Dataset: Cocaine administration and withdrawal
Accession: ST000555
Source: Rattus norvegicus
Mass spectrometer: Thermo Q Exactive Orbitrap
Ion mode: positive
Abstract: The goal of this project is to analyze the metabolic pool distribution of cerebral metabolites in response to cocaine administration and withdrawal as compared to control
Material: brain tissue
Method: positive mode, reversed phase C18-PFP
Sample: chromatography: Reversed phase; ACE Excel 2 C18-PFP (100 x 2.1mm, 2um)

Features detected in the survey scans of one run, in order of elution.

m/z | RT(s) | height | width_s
146.2 | 32 | 8.9e5 | 4
234.0 | 33 | 1.9e5 | 4
234.8 | 33 | 2.3e5 | 3
122.9 | 34 | 7.2e6 | 4
150.9 | 34 | 3.2e6 | 4
105.1 | 34 | 1.5e6 | 4
218.8 | 34 | 1.4e6 | 4
164.9 | 34 | 8.8e5 | 4
119.0 | 34 | 6.7e5 | 4
138.9 | 34 | 6.0e5 | 4
166.9 | 34 | 4.7e5 | 4
219.9 | 34 | 4.6e5 | 3
220.8 | 34 | 4.6e5 | 4
232.8 | 34 | 4.3e5 | 4
178.9 | 34 | 2.7e5 | 3
121.1 | 34 | 2.2e5 | 4
89.2 | 34 | 1.9e5 | 3
136.9 | 34 | 2.0e6 | 3
103.3 | 34 | 5.2e5 | 3
133.0 | 34 | 4.6e5 | 4
138.1 | 34 | 4.2e5 | 4
166.1 | 34 | 2.8e5 | 3
147.2 | 35 | 3.5e6 | 2
185.1 | 37 | 2.4e5 | 3
169.0 | 37 | 5.3e5 | 3
107.1 | 37 | 5.3e5 | 3
207.0 | 37 | 3.0e5 | 3
274.9 | 37 | 2.9e5 | 2
259.0 | 37 | 2.5e5 | 3
342.8 | 37 | 2.3e5 | 3
426.7 | 37 | 1.8e5 | 2
358.9 | 37 | 1.7e5 | 2
191.0 | 38 | 5.2e5 | 3
290.9 | 38 | 2.2e5 | 2
494.7 | 38 | 1.6e5 | 2
213.2 | 38 | 3.6e5 | 2
194.1 | 38 | 3.2e5 | 3
175.2 | 39 | 6.5e6 | 2
197.2 | 39 | 1.9e5 | 1
156.2 | 39 | 2.1e6 | 2
